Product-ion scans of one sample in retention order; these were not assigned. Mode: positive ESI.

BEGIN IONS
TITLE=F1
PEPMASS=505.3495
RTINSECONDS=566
105.068 4
108.087 5
135.123 4
145.098 6
167.105 6
199.130 13
201.194 5
204.091 4
209.129 4
249.108 5
303.310 4
413.340 4
449.301 4
463.358 10
467.327 4
481.366 12
503.437 3
505.348 100
END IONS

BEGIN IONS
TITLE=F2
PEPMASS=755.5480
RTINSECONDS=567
163.113 12
175.132 41
233.179 16
273.185 12
291.213 14
337.102 100
365.134 13
407.304 14
437.342 23
442.358 14
443.274 20
560.491 28
722.553 30
752.529 17
752.609 14
753.549 37
753.611 15
755.557 93
END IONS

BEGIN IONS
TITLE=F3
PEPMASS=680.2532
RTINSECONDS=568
337.104 43
338.108 11
365.136 100
366.139 25
367.140 3
END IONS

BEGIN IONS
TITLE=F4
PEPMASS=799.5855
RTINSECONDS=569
173.114 11
209.154 10
297.243 9
327.204 10
337.102 61
338.100 16
365.134 37
366.132 14
437.347 8
459.319 56
460.329 21
477.335 10
485.347 18
486.352 10
489.364 10
797.552 19
797.631 13
799.591 100
END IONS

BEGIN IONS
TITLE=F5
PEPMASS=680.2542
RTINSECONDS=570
337.105 45
338.107 10
365.135 100
366.137 22
367.141 4
END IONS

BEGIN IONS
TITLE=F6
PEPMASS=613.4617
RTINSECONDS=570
79.056 9
96.088 7
147.078 9
149.060 12
163.108 8
171.079 14
185.136 10
261.129 10
311.300 19
323.252 11
389.306 8
425.335 17
426.342 13
427.358 12
554.380 7
611.404 10
611.467 9
613.459 100
END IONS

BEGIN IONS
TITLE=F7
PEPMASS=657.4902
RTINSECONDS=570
105.069 8
115.072 10
175.148 8
181.213 9
186.127 11
193.195 9
203.083 11
213.105 9
223.206 9
245.149 9
339.108 17
347.187 9
360.268 10
365.147 13
437.367 10
447.366 9
655.473 13
657.490 100
END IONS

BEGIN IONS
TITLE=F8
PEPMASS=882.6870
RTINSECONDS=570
95.084 11
165.095 11
227.126 13
239.154 13
283.166 11
309.284 15
321.242 100
322.241 34
323.256 13
327.203 17
401.280 17
441.379 24
442.382 13
469.537 12
477.428 15
567.377 11
879.736 14
880.483 11
END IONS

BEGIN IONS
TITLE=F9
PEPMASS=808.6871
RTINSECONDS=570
113.130 9
127.146 9
133.087 10
183.210 8
227.237 7
244.218 7
283.260 100
284.269 15
297.246 7
328.320 9
337.099 19
365.142 13
366.142 15
491.378 9
625.554 7
805.545 13
806.571 15
808.681 22
END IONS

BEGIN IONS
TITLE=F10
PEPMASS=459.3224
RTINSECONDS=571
95.079 6
109.108 6
137.137 10
138.131 5
143.112 5
159.115 12
160.125 6
172.133 6
175.147 7
177.162 12
193.122 6
243.213 6
255.209 5
337.258 7
412.365 9
439.352 9
457.310 6
459.325 100
END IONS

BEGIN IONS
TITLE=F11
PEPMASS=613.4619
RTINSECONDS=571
119.088 8
135.115 8
181.123 14
193.126 10
200.927 11
213.056 9
261.129 26
269.253 9
277.213 8
293.205 9
309.263 8
311.287 10
315.164 8
319.223 13
337.115 8
425.340 16
611.456 18
613.458 100
END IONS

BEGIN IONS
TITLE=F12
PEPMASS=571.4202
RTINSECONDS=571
99.045 10
117.067 10
123.078 9
123.117 10
151.116 9
155.109 9
195.138 13
217.083 17
217.111 9
263.173 10
309.271 10
333.278 11
337.112 9
365.147 23
515.428 12
569.356 14
569.445 73
571.414 100
END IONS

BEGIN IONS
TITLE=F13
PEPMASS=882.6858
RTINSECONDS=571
279.235 11
283.177 13
309.276 16
310.286 11
315.291 10
319.225 18
321.241 100
322.247 23
323.253 12
365.123 10
421.354 10
459.319 16
466.349 9
477.418 10
573.358 9
879.726 12
880.604 11
882.683 17
END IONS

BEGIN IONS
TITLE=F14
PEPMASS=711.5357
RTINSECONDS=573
185.152 13
227.133 18
260.237 17
315.295 9
337.104 38
365.131 37
366.136 37
367.135 9
395.312 15
397.227 12
509.390 13
652.341 17
708.396 22
708.495 11
709.387 19
709.522 23
709.598 12
711.535 100
END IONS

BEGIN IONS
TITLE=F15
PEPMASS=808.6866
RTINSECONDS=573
155.137 8
156.114 7
175.143 7
261.104 10
283.261 100
284.262 41
337.103 23
365.138 18
405.297 21
406.302 13
449.311 8
463.349 11
495.348 15
625.571 9
793.520 8
805.547 12
806.542 11
808.681 21
END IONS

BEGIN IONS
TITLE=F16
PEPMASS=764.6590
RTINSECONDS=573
123.115 5
283.261 100
284.261 10
293.203 10
337.101 80
338.106 8
364.316 8
365.137 30
447.336 6
451.332 7
453.331 11
582.472 11
583.477 8
761.545 6
761.580 10
762.481 6
762.575 11
764.664 11
END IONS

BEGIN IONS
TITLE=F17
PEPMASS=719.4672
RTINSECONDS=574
123.039 4
211.096 7
227.125 4
283.260 8
337.103 98
338.105 18
339.108 6
405.296 7
437.214 6
454.175 3
531.364 19
532.376 6
715.429 4
716.440 3
717.454 21
717.525 6
719.471 100
END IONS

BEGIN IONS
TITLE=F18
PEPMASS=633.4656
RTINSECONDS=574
221.116 9
283.262 11
321.236 12
329.243 23
335.218 39
336.227 14
337.098 19
351.209 10
377.189 18
424.391 10
459.386 11
475.336 9
475.368 11
489.352 9
630.416 13
630.468 11
631.451 74
633.462 100
END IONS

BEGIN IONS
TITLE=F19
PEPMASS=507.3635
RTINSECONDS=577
109.102 8
125.099 8
137.096 7
138.095 7
161.136 7
198.994 7
254.246 8
257.193 9
288.265 7
337.101 9
365.134 11
366.153 7
461.310 6
471.234 7
505.341 23
505.381 23
505.567 9
507.365 100
END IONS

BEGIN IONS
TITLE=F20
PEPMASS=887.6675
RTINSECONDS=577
211.170 4
271.260 4
279.233 3
321.241 8
395.363 3
449.322 100
450.324 35
451.334 8
452.338 4
455.354 4
463.370 4
464.329 4
476.339 3
479.343 5
690.642 4
883.699 6
885.609 5
885.661 3
END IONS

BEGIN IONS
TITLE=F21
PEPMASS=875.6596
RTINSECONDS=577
309.272 5
435.332 5
439.354 100
440.358 29
441.365 7
447.303 4
449.325 34
450.327 12
451.332 4
873.645 4
END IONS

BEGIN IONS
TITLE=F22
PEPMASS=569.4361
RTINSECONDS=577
107.087 7
119.083 8
133.082 7
135.116 8
163.150 8
173.113 8
183.094 8
183.110 7
217.107 39
233.190 8
236.148 9
311.295 9
423.357 15
429.298 7
555.428 9
566.423 12
567.425 28
569.435 100
END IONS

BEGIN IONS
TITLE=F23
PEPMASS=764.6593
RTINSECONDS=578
109.102 6
283.261 100
284.265 25
305.159 5
329.241 11
337.105 71
338.106 8
365.134 11
366.141 4
421.326 5
443.213 4
449.291 4
449.336 5
451.338 4
744.467 5
761.549 9
762.555 7
764.659 13
END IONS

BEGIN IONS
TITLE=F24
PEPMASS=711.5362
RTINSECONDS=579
167.137 7
177.163 7
187.149 6
247.169 8
337.108 22
355.282 7
359.179 6
365.134 41
366.137 43
367.138 7
395.311 7
579.265 16
708.395 35
708.497 12
709.411 100
709.519 28
709.576 10
711.539 93
END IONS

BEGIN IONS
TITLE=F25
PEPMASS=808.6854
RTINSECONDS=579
89.059 5
141.086 6
277.178 5
277.217 5
283.263 100
284.266 22
307.196 4
309.235 6
337.102 18
338.114 6
365.134 22
366.143 5
461.287 5
467.352 9
491.375 9
492.373 9
805.560 5
808.685 21
END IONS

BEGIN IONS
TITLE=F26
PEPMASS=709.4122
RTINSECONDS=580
337.102 37
338.106 8
365.136 100
366.139 21
367.142 3
651.338 5
653.345 5
706.838 4
707.400 26
707.470 4
707.510 5
709.415 60
END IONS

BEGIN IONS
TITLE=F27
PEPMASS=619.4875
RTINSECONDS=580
151.030 8
179.107 11
209.081 19
219.206 9
283.263 39
311.291 15
319.226 16
321.240 24
323.218 8
337.104 10
337.210 9
439.356 13
449.323 9
601.483 15
616.454 10
617.401 12
617.471 41
619.492 100
END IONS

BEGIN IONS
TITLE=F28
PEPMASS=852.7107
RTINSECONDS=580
134.139 4
184.081 5
251.123 5
283.263 100
284.265 23
309.243 6
337.103 8
397.219 5
413.266 5
421.376 4
535.398 5
538.424 4
849.541 4
849.603 7
849.685 11
850.613 7
850.682 11
852.710 36
END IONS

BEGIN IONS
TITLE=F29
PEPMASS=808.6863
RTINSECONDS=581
109.104 7
221.132 8
283.262 100
284.267 31
285.269 10
321.247 7
327.286 6
337.104 52
338.108 11
365.134 14
413.266 25
414.271 35
415.268 9
491.379 8
805.500 7
805.591 7
806.541 8
808.692 26
END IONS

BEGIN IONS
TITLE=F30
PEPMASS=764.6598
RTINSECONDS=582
283.263 13
337.103 3
393.297 100
394.299 29
395.301 4
END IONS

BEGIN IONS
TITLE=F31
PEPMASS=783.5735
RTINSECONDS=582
301.140 6
393.296 100
394.299 24
395.303 5
413.265 66
414.268 18
END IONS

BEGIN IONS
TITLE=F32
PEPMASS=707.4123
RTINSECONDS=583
337.103 100
338.106 23
365.133 16
393.296 8
END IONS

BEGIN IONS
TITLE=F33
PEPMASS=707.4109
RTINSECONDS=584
165.089 4
283.265 4
297.019 4
311.295 6
312.295 5
321.244 5
337.102 100
338.107 22
339.100 5
365.134 58
366.138 6
393.296 6
397.300 4
409.271 3
599.429 4
705.439 6
705.493 4
705.521 5
END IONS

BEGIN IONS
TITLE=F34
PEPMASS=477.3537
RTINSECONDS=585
105.070 2
129.086 3
131.088 3
139.147 2
155.111 3
157.117 3
167.063 2
189.091 3
193.084 4
219.097 3
219.175 3
220.135 2
255.217 2
293.279 2
415.346 3
461.345 2
475.311 4
477.352 100
END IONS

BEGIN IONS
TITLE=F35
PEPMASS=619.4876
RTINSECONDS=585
94.075 5
147.121 5
261.140 6
275.140 5
283.259 20
284.267 6
319.222 29
320.227 11
321.235 20
334.179 6
335.214 12
337.103 10
599.451 5
601.480 17
602.482 6
615.895 5
617.475 85
619.487 100
END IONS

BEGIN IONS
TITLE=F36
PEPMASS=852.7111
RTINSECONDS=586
133.086 6
211.131 4
213.171 3
221.139 6
283.260 100
284.264 18
285.265 4
293.116 4
309.245 6
338.106 5
407.319 3
464.412 4
478.361 3
501.320 4
807.992 3
849.579 5
850.681 7
852.709 26
END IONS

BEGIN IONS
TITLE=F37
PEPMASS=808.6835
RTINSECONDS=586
221.077 4
259.168 6
283.262 100
284.265 21
315.280 6
321.234 6
337.106 14
365.138 10
413.261 8
414.266 10
417.298 8
421.328 6
491.374 17
492.372 10
493.349 7
805.563 5
806.580 5
808.695 11
END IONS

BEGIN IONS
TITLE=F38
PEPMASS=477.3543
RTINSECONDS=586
46.069 4
97.073 6
110.103 4
113.082 4
124.087 4
127.108 4
151.114 4
157.091 4
161.132 4
169.100 4
175.071 4
213.150 4
221.116 4
257.228 4
425.251 4
475.284 5
475.369 4
477.356 100
END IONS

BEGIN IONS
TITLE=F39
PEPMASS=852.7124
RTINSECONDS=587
127.153 7
148.089 5
149.127 5
177.109 6
283.261 100
284.263 22
291.221 5
309.236 12
310.243 7
365.136 8
371.225 5
415.357 10
437.338 16
438.335 5
455.343 11
651.555 5
849.667 7
852.703 22
END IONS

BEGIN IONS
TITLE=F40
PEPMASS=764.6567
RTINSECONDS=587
95.086 5
131.069 4
149.095 4
175.110 6
283.263 100
284.264 18
337.102 15
338.118 4
365.136 22
366.128 5
393.294 12
393.354 3
413.272 4
447.333 4
449.331 5
761.537 7
762.563 5
764.664 22
END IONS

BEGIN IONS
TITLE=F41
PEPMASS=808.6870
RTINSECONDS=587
133.087 11
177.109 5
233.171 7
283.264 100
284.269 21
310.247 5
327.291 5
337.100 13
338.101 6
365.135 14
366.147 5
491.368 28
492.369 11
597.476 5
649.420 5
805.521 5
805.568 6
808.687 19
END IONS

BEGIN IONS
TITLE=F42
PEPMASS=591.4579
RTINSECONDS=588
90.062 5
123.118 5
124.088 8
133.086 5
137.057 5
153.127 5
157.120 10
170.160 5
175.149 7
177.079 5
177.112 5
283.262 9
292.234 5
293.206 5
319.214 6
333.166 8
589.406 100
591.461 61
END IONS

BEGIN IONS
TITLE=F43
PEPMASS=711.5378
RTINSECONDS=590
183.100 10
185.139 13
191.101 10
207.110 10
211.168 34
221.135 11
337.104 39
338.105 34
365.131 60
366.135 44
367.144 22
392.271 11
413.284 12
708.474 15
708.510 12
709.513 61
709.594 48
711.537 100
END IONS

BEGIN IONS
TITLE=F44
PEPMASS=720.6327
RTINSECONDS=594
85.105 6
117.090 7
175.136 8
177.121 7
179.081 6
197.152 7
283.263 100
284.265 28
285.262 6
337.101 12
371.239 10
390.250 7
447.316 7
679.453 9
717.453 6
717.501 12
718.526 7
720.624 10
END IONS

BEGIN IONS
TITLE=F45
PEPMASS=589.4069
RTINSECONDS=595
133.081 8
145.103 10
176.083 7
231.096 14
233.112 11
241.189 8
275.165 7
283.260 22
284.271 7
289.126 7
333.161 16
457.330 7
586.450 12
587.382 11
587.417 13
587.491 9
587.547 8
589.405 100
END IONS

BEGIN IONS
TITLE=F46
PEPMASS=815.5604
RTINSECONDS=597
115.073 34
117.092 34
157.122 23
175.131 35
215.142 28
233.173 45
302.718 18
331.237 20
337.109 51
365.137 19
389.248 19
447.294 21
501.352 17
503.341 48
679.457 27
813.077 30
813.615 100
815.560 100
END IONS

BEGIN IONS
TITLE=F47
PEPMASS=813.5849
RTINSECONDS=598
115.075 27
117.090 74
157.123 30
175.130 28
215.144 30
233.174 100
283.268 44
291.211 59
302.207 37
331.232 31
337.098 35
387.235 33
407.297 47
679.463 24
809.693 53
810.686 39
811.551 24
811.606 71
END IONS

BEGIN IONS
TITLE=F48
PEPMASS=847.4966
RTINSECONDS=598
183.206 3
283.258 4
337.103 10
338.110 5
365.138 6
503.336 5
533.381 100
533.453 5
534.382 22
535.398 11
565.425 3
670.599 3
816.078 3
843.612 3
844.534 3
844.608 9
845.573 3
END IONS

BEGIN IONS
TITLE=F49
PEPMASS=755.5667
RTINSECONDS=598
125.133 11
185.158 13
292.229 10
309.216 16
337.104 67
338.115 24
339.112 13
365.133 46
438.338 10
445.243 20
457.316 21
458.321 22
621.467 10
751.593 10
752.533 12
753.490 9
753.548 64
755.567 100
END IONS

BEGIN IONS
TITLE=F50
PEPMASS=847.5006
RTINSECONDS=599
337.104 6
365.132 5
505.392 3
533.380 100
534.381 31
535.387 10
843.617 4
844.617 5
END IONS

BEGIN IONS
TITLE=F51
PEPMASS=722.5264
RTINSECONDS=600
117.090 26
157.119 9
175.133 18
195.143 8
215.143 7
283.261 100
284.263 30
309.243 6
337.105 14
407.294 7
447.299 8
563.379 8
621.425 11
719.448 7
719.495 10
720.502 14
720.582 8
720.633 28
END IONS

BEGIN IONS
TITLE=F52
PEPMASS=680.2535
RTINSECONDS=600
337.104 40
338.105 7
365.135 100
366.139 19
367.142 4
END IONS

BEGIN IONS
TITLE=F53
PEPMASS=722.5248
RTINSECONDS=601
115.074 5
117.091 10
157.122 8
175.134 18
233.176 11
283.262 100
284.267 18
309.246 10
325.273 6
337.100 16
409.327 5
447.296 12
448.297 7
505.333 7
719.514 9
719.586 8
720.547 5
720.636 42
END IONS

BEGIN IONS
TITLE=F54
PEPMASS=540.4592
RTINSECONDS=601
95.085 38
120.041 22
136.075 27
138.094 100
142.084 21
153.093 19
156.101 27
158.107 27
174.114 46
177.124 22
213.089 25
235.170 20
235.210 21
243.119 24
366.368 21
522.440 45
537.389 28
538.427 31
END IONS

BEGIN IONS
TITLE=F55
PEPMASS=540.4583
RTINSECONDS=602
80.049 43
110.104 61
121.063 40
123.126 39
126.088 38
138.090 100
141.060 43
156.102 51
157.082 42
173.096 37
174.107 79
219.097 45
343.217 54
355.285 38
522.450 58
537.397 40
538.389 53
538.423 46
END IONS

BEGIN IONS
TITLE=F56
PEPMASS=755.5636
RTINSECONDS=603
185.151 8
207.137 8
283.257 7
337.102 100
338.105 28
365.138 18
366.136 10
371.235 8
431.299 7
441.303 7
445.225 10
457.316 21
559.511 7
751.597 9
752.608 8
753.545 36
753.613 24
755.563 72
END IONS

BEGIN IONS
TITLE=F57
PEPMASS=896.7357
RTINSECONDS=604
171.142 7
179.113 6
195.138 7
197.126 6
203.122 6
209.114 6
233.191 6
239.142 6
240.237 6
283.263 100
283.331 6
284.265 31
315.285 7
327.286 7
413.376 10
458.377 7
893.714 10
896.736 23
END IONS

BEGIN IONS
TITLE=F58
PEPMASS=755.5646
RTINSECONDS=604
107.083 7
163.167 6
185.151 28
255.227 8
283.255 7
284.268 6
337.103 100
338.110 38
339.108 10
365.125 10
441.216 6
457.311 22
751.603 6
752.606 16
753.482 6
753.547 36
753.613 34
755.561 89
END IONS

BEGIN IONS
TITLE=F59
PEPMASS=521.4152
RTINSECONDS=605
99.045 6
111.113 6
175.111 5
177.110 5
204.066 5
210.159 5
231.131 4
235.129 4
263.127 4
265.266 5
319.222 30
320.222 10
321.238 13
341.241 4
464.355 5
518.388 4
519.399 47
521.411 100
END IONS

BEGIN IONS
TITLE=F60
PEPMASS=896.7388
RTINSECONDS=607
151.117 6
175.097 10
175.134 7
183.217 6
283.262 100
284.263 16
289.182 8
315.295 7
322.246 5
407.195 6
466.376 7
471.311 14
472.317 6
483.373 6
797.662 6
893.591 5
893.699 5
896.739 33
END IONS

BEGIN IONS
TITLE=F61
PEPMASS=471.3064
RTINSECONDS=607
99.042 4
107.087 5
133.104 5
135.121 5
149.058 4
169.010 4
180.987 4
197.138 5
213.167 4
233.121 4
246.216 4
250.161 4
270.246 6
351.269 4
401.299 6
456.454 4
469.362 5
471.302 100
END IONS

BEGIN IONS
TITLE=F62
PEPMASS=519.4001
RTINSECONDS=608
171.139 20
181.059 5
215.158 6
233.118 5
255.234 4
256.232 14
262.145 8
263.159 7
268.297 5
274.218 7
299.252 5
319.221 44
320.227 13
337.190 5
457.359 5
517.378 10
517.427 8
519.396 100
END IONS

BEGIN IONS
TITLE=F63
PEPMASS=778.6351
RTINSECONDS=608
115.075 10
117.092 23
133.087 13
175.133 32
233.176 12
283.173 12
309.275 19
315.286 11
323.260 24
325.272 16
337.104 100
338.108 34
365.133 35
389.255 15
427.260 10
465.371 15
621.419 15
679.456 11
END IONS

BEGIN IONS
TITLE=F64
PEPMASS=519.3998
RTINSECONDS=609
107.092 4
157.070 4
164.921 4
185.173 4
189.096 4
205.119 3
255.232 6
261.149 8
262.138 4
268.153 4
319.225 82
320.225 6
321.235 11
329.244 4
337.102 5
401.305 6
517.381 16
519.396 100
END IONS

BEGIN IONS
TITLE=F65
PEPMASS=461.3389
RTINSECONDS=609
93.066 7
95.091 5
148.093 5
167.147 7
171.115 5
177.052 4
274.255 5
293.196 5
401.292 3
413.247 4
417.308 5
443.326 23
445.325 5
458.390 4
459.312 4
461.339 100
END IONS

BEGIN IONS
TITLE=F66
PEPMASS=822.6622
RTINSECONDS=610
117.090 56
133.082 70
177.111 30
183.209 45
263.239 26
307.261 60
323.256 100
325.272 76
327.201 42
355.031 45
365.104 26
365.135 74
366.134 34
505.347 29
509.398 52
819.538 30
820.634 57
822.656 50
END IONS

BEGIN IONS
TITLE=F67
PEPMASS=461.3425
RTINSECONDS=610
109.105 4
119.083 10
151.069 5
157.121 7
161.102 4
189.159 4
195.062 5
211.091 4
243.131 5
282.095 4
296.334 5
318.281 5
323.166 5
443.324 14
444.331 6
458.447 4
458.487 4
461.336 100
END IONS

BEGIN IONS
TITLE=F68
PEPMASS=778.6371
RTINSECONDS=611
117.093 19
133.085 21
175.133 24
233.172 28
283.179 23
307.259 17
309.278 15
323.259 27
325.280 12
337.102 100
338.109 40
465.380 22
506.333 14
563.374 23
564.380 12
621.405 13
641.425 12
775.541 16
END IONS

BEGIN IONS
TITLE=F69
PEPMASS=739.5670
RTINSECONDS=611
167.107 7
171.124 6
179.106 5
207.135 5
226.944 7
233.154 6
239.147 12
274.147 5
307.260 13
319.240 6
325.270 23
327.280 5
337.104 7
338.274 5
365.126 6
736.537 18
737.539 17
739.570 100
END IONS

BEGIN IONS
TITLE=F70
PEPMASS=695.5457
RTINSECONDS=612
133.085 7
135.115 5
169.065 6
195.100 7
197.163 5
200.205 5
241.124 6
257.192 5
283.261 10
311.299 5
318.166 5
337.110 8
379.151 5
442.327 5
692.515 9
693.484 18
693.530 28
695.549 100
END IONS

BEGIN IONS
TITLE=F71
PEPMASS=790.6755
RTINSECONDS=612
183.099 8
265.218 7
279.254 8
296.225 7
309.278 100
311.293 28
335.221 7
337.101 18
338.109 9
339.109 7
365.133 52
366.138 20
573.537 7
666.734 9
787.573 14
787.636 7
788.561 8
790.664 23
END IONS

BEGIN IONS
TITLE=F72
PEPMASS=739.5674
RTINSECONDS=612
95.088 6
135.119 5
140.077 7
233.183 6
260.234 12
291.203 6
293.214 6
321.247 6
325.272 16
337.104 11
397.374 6
466.808 6
601.414 6
603.456 6
736.513 7
736.549 11
737.548 15
739.565 100
END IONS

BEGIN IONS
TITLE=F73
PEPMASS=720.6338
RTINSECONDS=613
115.075 4
117.093 10
157.125 5
175.135 8
215.145 6
233.172 16
283.261 100
284.262 16
291.213 5
337.102 6
447.292 6
505.333 9
563.374 10
621.409 7
680.462 4
717.490 9
718.484 5
720.634 50
END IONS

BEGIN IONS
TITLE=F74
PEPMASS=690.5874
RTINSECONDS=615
177.115 14
177.167 12
195.120 26
283.260 100
284.268 13
297.257 11
309.280 13
311.294 47
323.257 29
324.264 16
325.267 21
365.131 14
377.322 14
655.431 24
656.431 12
687.461 12
687.493 12
688.532 14
END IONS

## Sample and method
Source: Homo sapiens
MS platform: maXis
Study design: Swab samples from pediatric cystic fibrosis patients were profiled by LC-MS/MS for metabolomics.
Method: maXis LC-MS/MS
Clinical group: pediatric cystic fibrosis
Project: Pediatric CF samples
MassIVE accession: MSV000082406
